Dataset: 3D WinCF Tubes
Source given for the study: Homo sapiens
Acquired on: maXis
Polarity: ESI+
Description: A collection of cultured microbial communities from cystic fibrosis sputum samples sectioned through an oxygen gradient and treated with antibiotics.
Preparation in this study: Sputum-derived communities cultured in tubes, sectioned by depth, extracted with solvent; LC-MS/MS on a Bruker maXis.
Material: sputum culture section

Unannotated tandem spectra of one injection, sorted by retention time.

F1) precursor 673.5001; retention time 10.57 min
MZ=109.0939 | i=13
MZ=123.1133 | i=13
MZ=124.0815 | i=11
MZ=139.0823 | i=12
MZ=166.0508 | i=15
MZ=203.1777 | i=18
MZ=208.8844 | i=13
MZ=213.9279 | i=14
MZ=253.0652 | i=12
MZ=280.2839 | i=12
MZ=389.3141 | i=12
MZ=392.2889 | i=15
MZ=415.3154 | i=13
MZ=428.3143 | i=13
MZ=543.4023 | i=13
MZ=554.5946 | i=11
MZ=558.3085 | i=12
MZ=614.4293 | i=14
MZ=670.6443 | i=13
MZ=671.4809 | i=30
MZ=671.5919 | i=13
MZ=673.5021 | i=100

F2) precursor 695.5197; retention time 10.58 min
MZ=54.9365 | i=14
MZ=83.0823 | i=14
MZ=101.0664 | i=32
MZ=130.0631 | i=13
MZ=157.1237 | i=14
MZ=161.0533 | i=13
MZ=237.2260 | i=13
MZ=265.2744 | i=13
MZ=302.1358 | i=14
MZ=308.2169 | i=13
MZ=319.7204 | i=13
MZ=320.1466 | i=100
MZ=321.1492 | i=15
MZ=342.2077 | i=13
MZ=376.2126 | i=17
MZ=387.1869 | i=14
MZ=418.2817 | i=13
MZ=519.3779 | i=19
MZ=567.3769 | i=13
MZ=645.4137 | i=13
MZ=693.5107 | i=15
MZ=695.5184 | i=13

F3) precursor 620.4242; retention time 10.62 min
MZ=153.0516 | i=30
MZ=163.1485 | i=29
MZ=165.1555 | i=28
MZ=175.0692 | i=35
MZ=180.1477 | i=28
MZ=195.0852 | i=32
MZ=241.1049 | i=33
MZ=249.2986 | i=28
MZ=251.1129 | i=33
MZ=251.1948 | i=34
MZ=253.0698 | i=33
MZ=268.1836 | i=30
MZ=302.1747 | i=30
MZ=323.1922 | i=28
MZ=415.3133 | i=28
MZ=525.4485 | i=30
MZ=538.4555 | i=46
MZ=616.5693 | i=31
MZ=616.8013 | i=39
MZ=617.4265 | i=38
MZ=618.6093 | i=68
MZ=620.4229 | i=100

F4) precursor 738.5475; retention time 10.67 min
MZ=93.0671 | i=6
MZ=103.1210 | i=5
MZ=128.1150 | i=5
MZ=137.1291 | i=5
MZ=164.0034 | i=9
MZ=181.0484 | i=5
MZ=184.0696 | i=9
MZ=185.0717 | i=9
MZ=260.1481 | i=5
MZ=287.7036 | i=5
MZ=305.0908 | i=5
MZ=313.2711 | i=7
MZ=348.1452 | i=5
MZ=351.1185 | i=5
MZ=366.1534 | i=8
MZ=577.5118 | i=6
MZ=599.4983 | i=16
MZ=600.5005 | i=5
MZ=669.4175 | i=6
MZ=674.4841 | i=13
MZ=736.4829 | i=8
MZ=738.5485 | i=100

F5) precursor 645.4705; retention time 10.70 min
MZ=87.0407 | i=13
MZ=89.0534 | i=13
MZ=104.1006 | i=10
MZ=115.0791 | i=10
MZ=135.0423 | i=12
MZ=210.0841 | i=12
MZ=222.9711 | i=10
MZ=293.2197 | i=12
MZ=314.2722 | i=19
MZ=323.2953 | i=16
MZ=323.3389 | i=13
MZ=333.1999 | i=16
MZ=335.2125 | i=11
MZ=351.2547 | i=13
MZ=352.3136 | i=11
MZ=359.3368 | i=12
MZ=385.2460 | i=11
MZ=517.3101 | i=13
MZ=535.3188 | i=17
MZ=582.1562 | i=11
MZ=643.4980 | i=12
MZ=645.4700 | i=100

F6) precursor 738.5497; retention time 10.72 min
MZ=112.0729 | i=2
MZ=131.0298 | i=2
MZ=164.0076 | i=2
MZ=184.0710 | i=3
MZ=226.0331 | i=3
MZ=247.2472 | i=2
MZ=258.1462 | i=4
MZ=265.1195 | i=2
MZ=302.1335 | i=3
MZ=348.1411 | i=4
MZ=349.1400 | i=2
MZ=353.1164 | i=2
MZ=408.8071 | i=2
MZ=484.3547 | i=3
MZ=563.5209 | i=2
MZ=599.5078 | i=5
MZ=645.4554 | i=2
MZ=672.6155 | i=3
MZ=698.4776 | i=2
MZ=735.4897 | i=4
MZ=736.1818 | i=2
MZ=738.5485 | i=100

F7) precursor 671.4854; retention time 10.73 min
MZ=107.9612 | i=7
MZ=119.0813 | i=15
MZ=164.1379 | i=9
MZ=194.0484 | i=8
MZ=203.1327 | i=9
MZ=226.1736 | i=8
MZ=250.1470 | i=8
MZ=253.0447 | i=7
MZ=259.0789 | i=7
MZ=279.1904 | i=9
MZ=337.2291 | i=8
MZ=339.2845 | i=9
MZ=361.2651 | i=7
MZ=367.2443 | i=7
MZ=415.8508 | i=8
MZ=585.5327 | i=7
MZ=590.4594 | i=8
MZ=616.4909 | i=7
MZ=633.4266 | i=9
MZ=669.4454 | i=10
MZ=669.6005 | i=7
MZ=671.4841 | i=100

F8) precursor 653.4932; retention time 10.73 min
MZ=83.0463 | i=14
MZ=84.9887 | i=13
MZ=85.0235 | i=17
MZ=163.1436 | i=12
MZ=184.9177 | i=11
MZ=193.0776 | i=11
MZ=249.0733 | i=13
MZ=251.0879 | i=19
MZ=252.3021 | i=12
MZ=264.2656 | i=61
MZ=267.0814 | i=12
MZ=279.0908 | i=13
MZ=282.2841 | i=26
MZ=285.0904 | i=27
MZ=292.3015 | i=17
MZ=293.2164 | i=11
MZ=295.1565 | i=11
MZ=311.2928 | i=12
MZ=474.3273 | i=13
MZ=613.0408 | i=13
MZ=651.5186 | i=12
MZ=653.4904 | i=100

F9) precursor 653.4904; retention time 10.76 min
MZ=109.1023 | i=22
MZ=115.1090 | i=22
MZ=153.1576 | i=18
MZ=216.0005 | i=16
MZ=221.0401 | i=17
MZ=221.0726 | i=19
MZ=249.0677 | i=21
MZ=264.2690 | i=58
MZ=265.2698 | i=44
MZ=267.0847 | i=17
MZ=269.3115 | i=18
MZ=282.2797 | i=33
MZ=283.1537 | i=17
MZ=284.2751 | i=15
MZ=292.2963 | i=18
MZ=297.1510 | i=15
MZ=362.1953 | i=17
MZ=559.5077 | i=15
MZ=644.9608 | i=15
MZ=650.4545 | i=15
MZ=651.4034 | i=15
MZ=653.4913 | i=100

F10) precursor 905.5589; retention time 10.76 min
MZ=118.0884 | i=13
MZ=214.1406 | i=14
MZ=221.0726 | i=13
MZ=234.1260 | i=14
MZ=281.0642 | i=13
MZ=356.0650 | i=14
MZ=368.1402 | i=14
MZ=406.1836 | i=17
MZ=416.2361 | i=18
MZ=480.2711 | i=21
MZ=577.5087 | i=14
MZ=665.3021 | i=13
MZ=671.5104 | i=13
MZ=738.5466 | i=34
MZ=739.5604 | i=22
MZ=845.5359 | i=14
MZ=846.5269 | i=25
MZ=846.5666 | i=19
MZ=862.5101 | i=14
MZ=902.5930 | i=78
MZ=903.5969 | i=60
MZ=905.5638 | i=100

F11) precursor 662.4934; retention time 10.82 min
MZ=101.0725 | i=11
MZ=162.0446 | i=11
MZ=197.0674 | i=11
MZ=247.2191 | i=12
MZ=279.1320 | i=11
MZ=282.2836 | i=12
MZ=293.2177 | i=13
MZ=311.2298 | i=12
MZ=362.1952 | i=13
MZ=379.3887 | i=11
MZ=420.3029 | i=11
MZ=451.2959 | i=11
MZ=492.3277 | i=13
MZ=550.3661 | i=15
MZ=551.3683 | i=28
MZ=552.3507 | i=24
MZ=552.4207 | i=12
MZ=553.3546 | i=19
MZ=660.4297 | i=17
MZ=660.4883 | i=35
MZ=660.6426 | i=35
MZ=662.4999 | i=100

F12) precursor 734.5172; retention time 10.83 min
MZ=51.9646 | i=13
MZ=81.0654 | i=14
MZ=90.0618 | i=11
MZ=101.0665 | i=17
MZ=121.0577 | i=12
MZ=135.1140 | i=14
MZ=184.0708 | i=100
MZ=185.0739 | i=17
MZ=186.0711 | i=11
MZ=265.2588 | i=11
MZ=279.0875 | i=11
MZ=301.2151 | i=11
MZ=393.1404 | i=11
MZ=393.3966 | i=13
MZ=519.2476 | i=12
MZ=567.0231 | i=11
MZ=622.3923 | i=12
MZ=690.6268 | i=11
MZ=721.6965 | i=12
MZ=730.5276 | i=11
MZ=732.4872 | i=11
MZ=734.5146 | i=56

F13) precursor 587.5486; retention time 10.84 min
MZ=93.0653 | i=5
MZ=134.1036 | i=4
MZ=158.9632 | i=6
MZ=173.1491 | i=4
MZ=177.0686 | i=5
MZ=190.0399 | i=5
MZ=236.1558 | i=4
MZ=245.0699 | i=4
MZ=259.0338 | i=6
MZ=329.2887 | i=4
MZ=344.9383 | i=4
MZ=407.4693 | i=4
MZ=433.0089 | i=4
MZ=450.0504 | i=4
MZ=461.3635 | i=4
MZ=469.3367 | i=5
MZ=525.3436 | i=4
MZ=549.0657 | i=5
MZ=584.6162 | i=4
MZ=585.4706 | i=4
MZ=585.6107 | i=4
MZ=587.5466 | i=100

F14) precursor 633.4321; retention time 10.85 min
MZ=92.0783 | i=8
MZ=222.0428 | i=7
MZ=225.1372 | i=6
MZ=226.9483 | i=7
MZ=235.0908 | i=7
MZ=253.1234 | i=7
MZ=262.2495 | i=8
MZ=263.2291 | i=7
MZ=277.2073 | i=7
MZ=297.1403 | i=7
MZ=353.1085 | i=12
MZ=368.3914 | i=8
MZ=409.1898 | i=9
MZ=434.1969 | i=7
MZ=521.0740 | i=7
MZ=521.3101 | i=26
MZ=522.3087 | i=10
MZ=523.3214 | i=8
MZ=563.5013 | i=7
MZ=577.5095 | i=7
MZ=631.4922 | i=16
MZ=633.4346 | i=100

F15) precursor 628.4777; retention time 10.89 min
MZ=125.0199 | i=20
MZ=149.0591 | i=28
MZ=169.0504 | i=42
MZ=169.0878 | i=20
MZ=177.0515 | i=31
MZ=193.0496 | i=18
MZ=195.0649 | i=57
MZ=195.1045 | i=20
MZ=198.0896 | i=20
MZ=221.0406 | i=45
MZ=223.0538 | i=37
MZ=224.0585 | i=21
MZ=237.1099 | i=25
MZ=239.0530 | i=87
MZ=240.0543 | i=24
MZ=241.0672 | i=100
MZ=295.1128 | i=26
MZ=297.1286 | i=52
MZ=313.1265 | i=25
MZ=317.2053 | i=18
MZ=371.2026 | i=25
MZ=625.5402 | i=25

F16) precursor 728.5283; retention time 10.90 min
MZ=205.0819 | i=14
MZ=207.1016 | i=19
MZ=217.0887 | i=11
MZ=233.0817 | i=13
MZ=235.0929 | i=22
MZ=236.0957 | i=18
MZ=239.0874 | i=16
MZ=279.0857 | i=100
MZ=280.0890 | i=24
MZ=290.1381 | i=12
MZ=297.1008 | i=28
MZ=353.1578 | i=56
MZ=354.1550 | i=29
MZ=409.2184 | i=26
MZ=542.4882 | i=26
MZ=543.4917 | i=36
MZ=615.5092 | i=12
MZ=627.5395 | i=11
MZ=666.4890 | i=25
MZ=667.4899 | i=29
MZ=671.4911 | i=10
MZ=725.5466 | i=14

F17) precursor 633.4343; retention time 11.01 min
MZ=169.0449 | i=9
MZ=197.0785 | i=8
MZ=213.0701 | i=8
MZ=213.1004 | i=8
MZ=220.0305 | i=9
MZ=241.0673 | i=12
MZ=264.2678 | i=9
MZ=266.1271 | i=7
MZ=297.1029 | i=7
MZ=297.2846 | i=6
MZ=409.1804 | i=19
MZ=429.3324 | i=18
MZ=437.3512 | i=8
MZ=465.2449 | i=9
MZ=470.3785 | i=7
MZ=514.5428 | i=8
MZ=521.3065 | i=31
MZ=522.3118 | i=8
MZ=523.3126 | i=24
MZ=573.6313 | i=7
MZ=631.4779 | i=14
MZ=633.4332 | i=100

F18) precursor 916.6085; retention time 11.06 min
MZ=76.0773 | i=8
MZ=86.0918 | i=11
MZ=130.0803 | i=9
MZ=285.2447 | i=9
MZ=309.1115 | i=9
MZ=321.1657 | i=8
MZ=331.2108 | i=9
MZ=346.1765 | i=9
MZ=349.1231 | i=9
MZ=351.1131 | i=8
MZ=355.1400 | i=9
MZ=393.2269 | i=9
MZ=400.1794 | i=8
MZ=425.0953 | i=8
MZ=579.7318 | i=9
MZ=749.4823 | i=9
MZ=854.5706 | i=11
MZ=911.6399 | i=8
MZ=913.6135 | i=15
MZ=913.7251 | i=11
MZ=914.5938 | i=68
MZ=916.6062 | i=100

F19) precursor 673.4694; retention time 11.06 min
MZ=115.0727 | i=13
MZ=139.1058 | i=11
MZ=178.1125 | i=12
MZ=209.1066 | i=14
MZ=225.0717 | i=11
MZ=226.1556 | i=12
MZ=262.9585 | i=11
MZ=265.1680 | i=12
MZ=366.3837 | i=11
MZ=391.2426 | i=12
MZ=449.2227 | i=11
MZ=449.2751 | i=10
MZ=466.2314 | i=12
MZ=551.5003 | i=12
MZ=560.3728 | i=14
MZ=561.3381 | i=14
MZ=585.4025 | i=24
MZ=596.0466 | i=13
MZ=603.4169 | i=10
MZ=671.4929 | i=17
MZ=671.7109 | i=10
MZ=673.4654 | i=100

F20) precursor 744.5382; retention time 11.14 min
MZ=209.0737 | i=17
MZ=233.0777 | i=17
MZ=251.0896 | i=24
MZ=252.0925 | i=9
MZ=253.0686 | i=25
MZ=255.0845 | i=9
MZ=262.1447 | i=9
MZ=269.1007 | i=22
MZ=308.1469 | i=13
MZ=335.1178 | i=10
MZ=383.2149 | i=9
MZ=463.2219 | i=10
MZ=603.5359 | i=28
MZ=604.5357 | i=12
MZ=605.5422 | i=20
MZ=605.6442 | i=10
MZ=606.5636 | i=10
MZ=630.3970 | i=9
MZ=631.3982 | i=9
MZ=742.5193 | i=56
MZ=742.7167 | i=9
MZ=744.5359 | i=100

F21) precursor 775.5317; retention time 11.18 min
MZ=122.0636 | i=11
MZ=146.9770 | i=9
MZ=160.0805 | i=10
MZ=174.1445 | i=12
MZ=184.0702 | i=42
MZ=185.0769 | i=9
MZ=261.0758 | i=10
MZ=263.0839 | i=9
MZ=263.2387 | i=9
MZ=288.0682 | i=10
MZ=295.1458 | i=9
MZ=307.0759 | i=15
MZ=342.2005 | i=12
MZ=590.3668 | i=12
MZ=598.3583 | i=10
MZ=603.4407 | i=9
MZ=608.0396 | i=9
MZ=647.4432 | i=9
MZ=649.4691 | i=14
MZ=650.4742 | i=11
MZ=663.4109 | i=14
MZ=775.5287 | i=100

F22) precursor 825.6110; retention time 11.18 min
MZ=101.0695 | i=14
MZ=277.1013 | i=11
MZ=288.1559 | i=17
MZ=306.1717 | i=22
MZ=316.1572 | i=10
MZ=334.1649 | i=100
MZ=335.1636 | i=19
MZ=337.1314 | i=20
MZ=346.1647 | i=12
MZ=352.1750 | i=79
MZ=353.1731 | i=11
MZ=354.1663 | i=14
MZ=374.1608 | i=48
MZ=446.2863 | i=11
MZ=448.2340 | i=14
MZ=449.2351 | i=12
MZ=450.2316 | i=13
MZ=576.4296 | i=10
MZ=765.4897 | i=10
MZ=768.5338 | i=14
MZ=770.5463 | i=11
MZ=825.6011 | i=21

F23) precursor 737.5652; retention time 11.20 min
MZ=111.0672 | i=12
MZ=181.0448 | i=19
MZ=184.0727 | i=31
MZ=205.0897 | i=13
MZ=244.1298 | i=14
MZ=251.0893 | i=37
MZ=256.1330 | i=14
MZ=258.1482 | i=13
MZ=269.0989 | i=20
MZ=280.1495 | i=13
MZ=302.1398 | i=19
MZ=304.1534 | i=13
MZ=306.1303 | i=41
MZ=307.1380 | i=15
MZ=308.1473 | i=100
MZ=309.1579 | i=13
MZ=320.1481 | i=14
MZ=330.1337 | i=18
MZ=348.1434 | i=26
MZ=733.4758 | i=13
MZ=734.4889 | i=32
MZ=735.4982 | i=14

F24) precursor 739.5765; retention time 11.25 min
MZ=181.0460 | i=5
MZ=189.0900 | i=7
MZ=205.0823 | i=6
MZ=223.0937 | i=5
MZ=233.0735 | i=17
MZ=251.0875 | i=85
MZ=252.0937 | i=4
MZ=269.0976 | i=100
MZ=270.1015 | i=14
MZ=290.1358 | i=8
MZ=306.1323 | i=8
MZ=308.1460 | i=51
MZ=309.1457 | i=12
MZ=324.1422 | i=5
MZ=326.1607 | i=4
MZ=329.1186 | i=4
MZ=348.1382 | i=7
MZ=349.1450 | i=5
MZ=381.2233 | i=18
MZ=438.2805 | i=6
MZ=441.2379 | i=6
MZ=572.3937 | i=5

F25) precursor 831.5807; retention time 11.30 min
MZ=101.0683 | i=25
MZ=133.0580 | i=19
MZ=152.0791 | i=19
MZ=166.0968 | i=23
MZ=198.8598 | i=18
MZ=233.1743 | i=19
MZ=259.0848 | i=22
MZ=277.1079 | i=38
MZ=295.1149 | i=44
MZ=355.1393 | i=31
MZ=459.0816 | i=22
MZ=468.2717 | i=24
MZ=689.6467 | i=20
MZ=770.5445 | i=44
MZ=770.6734 | i=20
MZ=771.5601 | i=21
MZ=774.5526 | i=33
MZ=797.5161 | i=20
MZ=822.5591 | i=20
MZ=828.5591 | i=78
MZ=829.5621 | i=47
MZ=831.5775 | i=100

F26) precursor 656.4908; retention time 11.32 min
MZ=152.0275 | i=12
MZ=179.1509 | i=11
MZ=181.0851 | i=14
MZ=224.1060 | i=11
MZ=225.0716 | i=63
MZ=226.0773 | i=19
MZ=242.8712 | i=11
MZ=264.1205 | i=13
MZ=266.9767 | i=11
MZ=280.1603 | i=13
MZ=283.2733 | i=12
MZ=298.2064 | i=12
MZ=312.2888 | i=11
MZ=320.2144 | i=14
MZ=383.2072 | i=11
MZ=463.3118 | i=14
MZ=477.3236 | i=16
MZ=544.3627 | i=11
MZ=588.5318 | i=17
MZ=588.6333 | i=11
MZ=606.4125 | i=12
MZ=656.4825 | i=100

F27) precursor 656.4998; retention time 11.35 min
MZ=101.8755 | i=5
MZ=145.1179 | i=5
MZ=166.1716 | i=6
MZ=179.0666 | i=11
MZ=189.0495 | i=5
MZ=197.0786 | i=17
MZ=198.0842 | i=10
MZ=207.0653 | i=6
MZ=225.0741 | i=100
MZ=226.0777 | i=18
MZ=227.0775 | i=5
MZ=233.0172 | i=6
MZ=307.2169 | i=5
MZ=317.1969 | i=7
MZ=327.2292 | i=6
MZ=337.1972 | i=7
MZ=365.7680 | i=5
MZ=432.2448 | i=9
MZ=477.3138 | i=5
MZ=544.3646 | i=5
MZ=545.3587 | i=5
MZ=656.4935 | i=28

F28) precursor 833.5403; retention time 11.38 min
MZ=111.0818 | i=16
MZ=146.9796 | i=18
MZ=184.0684 | i=23
MZ=282.1511 | i=18
MZ=295.1144 | i=60
MZ=296.1160 | i=18
MZ=300.1602 | i=19
MZ=318.1666 | i=14
MZ=327.9990 | i=17
MZ=346.1640 | i=33
MZ=347.1751 | i=14
MZ=364.1752 | i=100
MZ=407.2411 | i=18
MZ=415.0162 | i=14
MZ=419.0106 | i=14
MZ=649.5140 | i=19
MZ=687.0112 | i=18
MZ=773.4998 | i=19
MZ=829.5703 | i=19
MZ=830.5717 | i=50
MZ=831.5764 | i=25
MZ=833.5359 | i=42

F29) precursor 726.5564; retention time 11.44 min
MZ=87.0877 | i=16
MZ=129.9826 | i=16
MZ=146.9808 | i=26
MZ=225.0727 | i=26
MZ=233.1723 | i=18
MZ=251.0826 | i=17
MZ=264.1179 | i=20
MZ=383.2284 | i=14
MZ=447.2961 | i=18
MZ=489.3538 | i=16
MZ=512.3521 | i=16
MZ=542.4923 | i=23
MZ=543.4845 | i=16
MZ=605.5486 | i=20
MZ=655.4974 | i=17
MZ=658.4899 | i=29
MZ=661.4637 | i=100
MZ=662.4609 | i=19
MZ=663.4559 | i=15
MZ=666.4822 | i=51
MZ=667.4969 | i=31
MZ=726.5557 | i=31

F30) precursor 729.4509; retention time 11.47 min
MZ=83.0606 | i=12
MZ=87.0851 | i=12
MZ=137.1315 | i=12
MZ=141.1600 | i=12
MZ=166.0815 | i=12
MZ=183.8943 | i=14
MZ=225.0682 | i=20
MZ=243.0864 | i=14
MZ=265.1179 | i=14
MZ=423.3424 | i=13
MZ=503.5627 | i=12
MZ=543.4842 | i=13
MZ=658.4981 | i=13
MZ=659.4327 | i=12
MZ=661.4681 | i=100
MZ=662.1615 | i=17
MZ=662.4626 | i=49
MZ=663.4723 | i=21
MZ=666.5328 | i=23
MZ=667.4875 | i=13
MZ=667.5691 | i=14
MZ=727.5291 | i=14
